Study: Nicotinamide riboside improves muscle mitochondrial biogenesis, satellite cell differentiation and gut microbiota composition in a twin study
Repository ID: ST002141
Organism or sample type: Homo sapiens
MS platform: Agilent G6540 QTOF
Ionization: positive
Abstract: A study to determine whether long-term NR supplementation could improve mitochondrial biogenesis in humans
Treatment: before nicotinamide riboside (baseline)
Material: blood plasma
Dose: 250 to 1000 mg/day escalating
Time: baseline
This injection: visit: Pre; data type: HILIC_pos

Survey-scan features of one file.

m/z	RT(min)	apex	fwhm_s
566.569	12.25	4.9e2	32
184.143	12.25	4.6e2	5
394.163	12.25	4.3e2	10
290.285	12.26	6.1e2	33
171.101	12.26	5.4e2	13
170.127	12.26	4.8e2	14
280.239	12.26	4.3e2	7
272.257	12.27	4.1e2	7
234.099	12.28	6.5e2	11
112.039	12.28	4.4e2	16
444.244	12.28	3.9e2	6
213.195	12.29	7.0e2	7
213.140	12.30	6.8e2	12
256.263	12.30	6.2e2	8
224.131	12.30	5.9e2	4
572.457	12.30	4.0e2	7
337.140	12.31	4.7e2	6
283.173	12.31	3.8e2	4
121.089	12.32	5.0e2	16
204.138	12.32	3.8e2	11
237.231	12.33	7.3e2	9
156.112	12.33	6.6e2	10
268.227	12.33	6.5e2	4
364.141	12.33	4.1e2	12
234.096	12.34	5.9e2	8
153.102	12.34	4.2e2	9
227.170	12.35	1.7e3	4
208.135	12.35	4.4e2	7
235.133	12.36	5.7e2	12
279.161	12.36	5.5e2	7
216.194	12.36	4.6e2	4
115.086	12.36	4.2e2	6
125.071	12.37	4.3e2	15
344.226	12.37	4.0e2	5
251.157	12.38	5.0e2	12
283.179	12.38	4.8e2	18
711.205	12.39	5.0e2	7
498.400	12.39	4.5e2	9
128.107	12.39	4.2e2	9
256.173	12.41	6.3e2	5
243.210	12.41	5.2e2	4
133.084	12.41	4.5e2	6
127.085	12.41	3.7e2	5
100.112	12.42	6.1e2	17
223.987	12.42	4.1e2	9
112.050	12.42	3.7e2	4
272.229	12.43	4.0e2	11
200.167	12.43	3.9e2	6
151.129	12.43	3.9e2	7
169.087	12.45	5.2e2	4
